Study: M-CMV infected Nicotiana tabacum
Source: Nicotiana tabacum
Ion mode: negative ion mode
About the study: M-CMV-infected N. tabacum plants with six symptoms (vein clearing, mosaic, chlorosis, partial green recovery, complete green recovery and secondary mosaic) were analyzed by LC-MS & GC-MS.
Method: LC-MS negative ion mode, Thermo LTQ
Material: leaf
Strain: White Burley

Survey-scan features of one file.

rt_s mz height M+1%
338 675.6 3.1e3 -
338 408.6 2.6e3 -
338 170.2 2.4e3 -
338 372.7 2.3e3 -
338 439.5 2.3e3 -
338 354.9 1.5e3 -
338 212.2 1.4e3 -
339 341.4 5.3e3 -
339 443.4 4.1e3 -
339 537.2 3.7e3 -
339 737.5 3.3e3 -
339 278.4 2.5e3 -
339 225.2 1.9e3 -
339 250.3 1.6e3 -
339 312.5 1.5e3 -
339 462.5 1.5e3 -
339 654.8 1.3e3 -
339 862.6 5.9e3 -
339 707.5 5.1e3 57
339 507.2 4.7e3 -
339 615.5 4.4e3 26
339 969.4 3.2e3 -
339 637.8 3.2e3 -
339 900.8 2.9e3 -
339 465.7 2.7e3 -
339 618.5 2.4e3 -
339 326.6 2.3e3 -
339 976.3 2.3e3 87
339 388.3 1.7e3 -
339 700.8 1.7e3 -
339 232.2 1.4e3 -
339 233.2 1.3e3 -
339 231.2 1.1e3 -
340 717.1 5.2e3 -
340 126.0 1.9e3 -
340 787.9 1.8e3 -
340 623.8 1.6e3 -
340 593.6 1.4e3 -
340 363.6 5.0e3 -
340 314.2 3.7e3 -
